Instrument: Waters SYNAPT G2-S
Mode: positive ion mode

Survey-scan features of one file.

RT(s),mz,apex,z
18,844.6963,5.4e2,-
23,688.2042,1.2e3,-
23,349.1868,6.6e2,-
27,261.1944,4.1e2,-
27,323.1272,2.9e2,-
32,160.9015,1.5e3,-
32,487.5027,6.9e2,-
32,552.6312,5.1e2,-
32,215.8443,4.7e2,-
32,193.1455,4.0e2,-
32,761.5659,4.0e2,-
35,839.6418,8.0e2,-
35,329.1911,3.0e2,-
39,752.2217,6.9e2,-
39,311.2943,6.0e2,-
39,835.5960,5.8e2,-
39,343.2961,5.4e2,-
39,816.6588,4.9e2,-
43,640.5827,5.2e2,-
43,473.3224,5.2e2,-
43,774.5826,4.9e2,-
43,827.6578,4.8e2,-
43,703.4226,3.9e2,-
43,365.1333,3.9e2,-
47,832.6886,8.1e2,-
47,409.2716,4.9e2,-
52,614.1812,9.6e2,-
52,522.5981,7.7e2,-
52,268.1645,5.3e2,-
52,347.7353,4.5e2,-
52,237.0787,4.2e2,-
52,182.1901,4.0e2,-
52,181.1332,3.5e2,-
52,764.2129,3.4e2,-
52,179.1466,3.2e2,-
55,376.3547,5.7e2,-
55,828.6502,5.2e2,-
55,322.2116,4.9e2,-
55,297.2172,4.7e2,-
55,141.9143,4.5e2,-
55,810.7521,3.9e2,-
55,240.9850,3.8e2,-
60,752.2352,8.5e2,-
60,818.6611,6.3e2,-
60,224.1274,6.0e2,-
60,241.2724,5.1e2,-
60,389.3942,2.9e2,-
64,280.0965,2.3e3,-
64,820.7316,4.1e2,-
64,441.2933,3.3e2,-
76,109.1012,6.5e3,-
81,133.0647,5.7e3,-
81,221.0822,5.4e3,-
81,197.1317,3.2e3,-
85,133.0857,5.2e3,-
85,437.3036,4.9e3,-
90,177.1120,4.0e3,-
111,518.2578,3.5e3,-
111,785.5035,1.9e3,-
115,371.2265,4.4e3,-
115,202.1799,3.7e3,-
115,106.0288,3.6e3,-
115,432.2788,2.5e3,-
120,223.1476,7.8e3,-
120,159.1166,7.4e3,-
120,209.1323,7.2e3,-
120,128.0619,6.4e3,-
120,309.2572,6.2e3,-
120,199.1476,6.0e3,-
120,208.0635,6.0e3,-
120,213.1634,5.7e3,-
120,227.1427,5.7e3,-
120,161.1325,5.0e3,-
120,141.0697,4.2e3,-
120,175.1479,2.5e3,-
120,713.4193,2.2e3,-
123,721.5045,5.0e3,1
123,646.3329,2.8e3,-
123,664.4539,2.4e3,-
123,682.3303,2.1e3,-
127,513.2968,5.3e3,-
127,430.2412,4.4e3,-
127,476.2428,3.8e3,-
127,599.3886,2.7e3,-
127,134.1173,1.5e3,-
132,365.1557,7.8e3,-
132,122.0237,6.7e3,-
132,321.1301,5.9e3,-
132,702.2976,4.7e3,1
132,453.1661,3.9e3,-
132,316.2112,3.4e3,-
132,194.1534,3.2e3,-
132,831.4927,2.6e3,-
132,580.2996,2.3e3,-
132,444.3813,2.2e3,-
132,437.2334,1.8e3,-
132,217.1044,1.5e3,-
132,836.0844,1.4e3,-
136,630.3163,5.8e3,-
136,547.3304,2.5e3,-
136,154.0498,2.4e3,-
136,811.5181,2.3e3,-
136,746.5600,2.1e3,-
136,677.1844,1.9e3,-
136,768.4928,1.3e3,-
141,675.3385,4.0e3,-
141,725.5151,2.8e3,-
141,356.0696,2.2e3,-
141,737.4507,2.1e3,-
141,446.3973,2.0e3,-
141,816.4906,1.9e3,-
141,787.4551,1.6e3,-
141,770.5049,1.6e3,-
141,758.4977,1.5e3,-
144,686.1988,6.8e3,-
144,828.5043,4.8e3,-
144,747.5304,3.9e3,2
144,826.5323,3.4e3,-
144,824.5652,3.0e3,-
144,650.1652,2.7e3,-
144,848.5592,2.7e3,1
144,405.1582,2.6e3,-
144,103.9555,2.5e3,-
144,779.1491,2.4e3,1
144,814.0692,2.3e3,-
144,770.0433,2.2e3,-
144,792.0570,2.2e3,-
144,708.1257,2.1e3,-
144,706.1292,2.0e3,-
144,726.0955,2.0e3,-
144,357.1580,1.8e3,-
144,634.1923,1.7e3,-
144,613.1805,1.7e3,-
144,824.0323,1.6e3,-
144,388.2366,1.5e3,-
144,688.1977,1.5e3,-
144,445.2903,1.3e3,-
144,221.0840,1.2e3,-
149,802.5323,8.0e3,-
149,139.0976,7.5e3,-
149,248.1502,7.2e3,-
149,284.1136,4.8e3,-
149,122.0712,4.6e3,-
149,785.4486,3.9e3,-
149,395.1670,3.7e3,-
149,266.1607,3.5e3,-
149,791.5447,3.1e3,-
149,761.4492,2.4e3,-
149,705.1293,2.3e3,-
149,825.5529,2.2e3,-
149,836.6170,2.1e3,-
149,351.1403,2.1e3,-
149,652.1640,1.9e3,-
149,846.0462,1.9e3,-
149,258.2782,1.6e3,-
149,323.1957,1.4e3,-
149,105.9539,1.3e3,-
149,752.5176,1.1e3,-
153,483.2179,3.6e3,-
153,230.1396,2.2e3,-
153,662.3265,2.1e3,-
153,802.4716,1.5e3,-
153,322.2120,1.4e3,-
157,466.2631,6.7e3,-
157,640.3429,4.5e3,-
157,463.3020,4.4e3,-
157,428.3716,3.8e3,-
157,796.5787,2.6e3,-
157,533.3405,2.0e3,-
157,771.5700,1.7e3,-
157,450.3531,1.6e3,-
162,484.2471,8.6e3,-
162,502.2577,7.9e3,-
162,179.0852,7.8e3,-
162,208.0636,7.7e3,-
162,211.1477,7.7e3,-
162,420.2191,7.4e3,-
162,141.0700,7.3e3,-
162,128.0620,7.3e3,-
162,293.2256,7.2e3,-
162,352.1563,7.2e3,-
162,354.1722,7.1e3,-
162,213.1634,6.9e3,-
162,165.0696,6.8e3,-
162,395.2541,6.7e3,-
162,157.1008,6.7e3,-
162,411.2280,6.5e3,-
162,225.1633,6.2e3,-
162,295.2047,6.1e3,-
162,426.3557,5.9e3,1
162,152.0617,5.6e3,-
162,197.1316,5.6e3,-
162,185.1320,5.6e3,-
162,155.0854,5.6e3,-
162,223.1476,5.6e3,-
162,237.1630,5.2e3,-
162,229.1581,5.2e3,-
162,368.1874,5.1e3,-
162,790.5295,5.1e3,-
162,159.1169,5.0e3,-
162,227.1789,4.9e3,-
162,142.0771,4.7e3,-
162,241.1584,4.7e3,-
162,755.5371,4.6e3,-
162,309.2575,4.6e3,-
162,171.1159,4.6e3,-
162,295.2408,4.3e3,-
162,194.1089,4.2e3,-
162,241.1946,4.2e3,-
162,178.0775,4.1e3,-
162,366.1715,4.0e3,-
162,181.1010,4.0e3,-
162,143.0852,3.8e3,-
162,195.1156,3.8e3,-
162,277.1942,3.8e3,-
162,761.4682,3.8e3,-
162,516.2963,3.7e3,-
162,500.2199,3.4e3,-
162,598.3321,3.1e3,-
162,603.3647,3.1e3,-
162,243.1737,3.0e3,-
162,239.1790,2.9e3,-
162,253.1942,2.8e3,-
162,561.3540,2.7e3,-
162,555.3513,2.7e3,-
162,115.0543,2.7e3,-
162,263.1789,2.6e3,-
162,129.0688,2.6e3,-
162,408.2184,2.5e3,-
162,444.2549,2.5e3,-
162,745.5540,2.5e3,-
162,533.3229,2.5e3,-
162,168.0809,2.3e3,-
162,255.1739,2.2e3,-
162,281.2251,2.2e3,-
162,249.1630,2.0e3,-
162,251.1787,2.0e3,-
162,616.1740,2.0e3,-
162,532.3033,2.0e3,-
162,767.5374,2.0e3,-
162,201.1635,2.0e3,-
162,281.1894,2.0e3,-
162,131.0855,1.9e3,-
162,328.1562,1.9e3,-
162,173.1322,1.8e3,-
162,187.1476,1.4e3,-
162,282.0506,1.3e3,-
165,424.3404,5.3e3,-
165,703.5701,4.9e3,-
165,400.3406,3.9e3,-
165,596.3320,2.7e3,-
165,215.1419,2.1e3,-
165,185.0958,2.0e3,-
165,774.5584,1.5e3,-
165,342.1726,1.4e3,-
165,562.2621,1.3e3,-
165,618.1737,9.8e2,-
170,596.2073,3.3e3,-
170,150.0550,2.2e3,-
170,621.3906,1.7e3,-
174,365.1561,8.3e3,-
174,193.1079,7.9e3,-
174,693.1588,3.4e3,-
174,654.2976,2.7e3,-
174,534.2256,1.9e3,-
174,346.3101,9.7e2,-
179,169.1334,4.7e3,-
179,514.5319,2.6e3,-
179,149.0823,2.5e3,-
179,668.1380,2.2e3,-
179,652.1630,1.9e3,-
179,159.0079,1.8e3,-
179,677.1848,1.8e3,-
179,675.3422,1.7e3,-
179,181.1698,1.5e3,-
179,472.3400,1.3e3,-
179,613.3407,1.2e3,-
183,666.1397,3.8e3,-
183,550.6260,2.8e3,-
183,319.1147,1.4e3,-
183,348.3250,1.0e3,-
183,144.9821,9.4e2,-
187,263.0958,3.9e3,-
191,552.3995,5.3e3,-
191,314.1418,2.3e3,-
191,382.2034,2.1e3,-
191,784.4833,2.1e3,-
191,187.1478,9.4e2,-
195,550.3264,8.5e3,1
195,550.3842,8.5e3,1
195,538.3847,5.4e3,1
195,300.1255,1.9e3,-
195,209.1721,1.6e3,-
195,325.2511,1.4e3,-
195,327.2678,1.3e3,-
200,503.2580,3.2e3,-
200,415.0350,1.8e3,-
200,536.3694,1.5e3,-
200,533.3349,1.5e3,-
200,120.0808,1.4e3,-
200,750.5586,1.2e3,-
200,239.1045,1.1e3,-
204,124.9999,5.5e3,-
204,119.0353,3.8e3,-
204,332.2423,3.2e3,-
204,505.3463,3.0e3,-
204,442.3507,2.6e3,-
204,105.1104,2.2e3,-
204,781.1461,1.8e3,1
204,307.2416,1.1e3,-
204,207.0317,8.3e2,-
209,508.3376,7.0e3,1
209,514.2813,5.3e3,-
209,508.3719,3.7e3,-
209,466.2736,2.7e3,-
209,139.0504,2.5e3,-
209,705.1287,2.3e3,-
209,258.1093,2.3e3,-
209,522.2848,1.9e3,-
209,317.2253,1.8e3,-
209,558.2578,1.6e3,-
209,524.3115,1.5e3,-
209,147.1170,1.4e3,-
209,510.3894,1.4e3,-
209,531.3073,1.4e3,-
209,302.1419,1.2e3,-
209,177.1272,1.1e3,-
213,335.2362,6.9e3,1
213,574.2183,6.5e3,1
213,536.2647,6.3e3,1
213,440.3351,2.5e3,-
213,594.3063,1.9e3,-
213,497.2041,1.5e3,-
213,514.3081,1.4e3,-
213,175.1115,1.3e3,-
213,466.2890,1.3e3,-
213,193.1021,1.1e3,-
216,482.3586,5.5e3,1
216,670.3325,2.0e3,-
216,688.3442,2.0e3,-
216,486.5012,1.9e3,-
216,416.3356,1.5e3,-
216,476.2446,1.5e3,-
216,233.0783,1.3e3,-
216,592.2497,1.2e3,-
216,217.1041,1.2e3,-
216,400.2328,1.2e3,-
216,459.4734,1.1e3,-
221,517.3080,1.8e3,-
221,191.0487,1.6e3,-
221,562.2285,1.5e3,-
221,644.3759,1.4e3,-
221,626.3633,1.4e3,-
221,124.0244,1.3e3,-
225,484.2799,7.7e3,1
225,564.2459,6.5e3,1
225,464.3108,5.6e3,1
225,468.3064,5.2e3,1
225,524.2718,4.3e3,1
225,627.5314,3.9e3,1
225,508.2802,3.6e3,-
225,664.3420,3.2e3,-
225,341.0172,2.9e3,-
225,650.1665,2.7e3,-
225,548.2734,2.5e3,-
225,522.2608,1.3e3,-
230,462.2972,5.8e3,-
230,466.2634,4.3e3,-
230,646.3306,3.1e3,-
230,578.1984,2.3e3,-
230,625.5151,2.0e3,-
230,481.2314,1.6e3,-
230,448.2495,1.6e3,-
230,213.1248,1.3e3,-
230,538.1614,1.1e3,-
230,628.1773,1.1e3,-
230,149.0236,8.5e2,-
230,269.2263,7.7e2,-
233,478.2906,7.6e3,1
233,500.2774,6.9e3,1
233,518.2617,6.1e3,1
233,599.5006,2.6e3,-
233,707.1267,1.3e3,-
233,668.1368,1.2e3,-
238,516.2457,3.5e3,-
238,538.2308,3.3e3,-
238,431.2750,3.1e3,-
238,114.0662,3.0e3,-
238,726.0989,2.3e3,-
238,845.5239,2.1e3,-
238,337.2753,2.0e3,-
238,460.2798,1.9e3,-
238,506.2607,1.9e3,-
238,710.1199,1.7e3,-
238,624.3470,1.7e3,-
238,623.5007,1.6e3,-
238,553.4021,1.3e3,-
238,570.2485,1.2e3,-
238,515.5356,1.2e3,-
242,483.2465,7.7e3,-
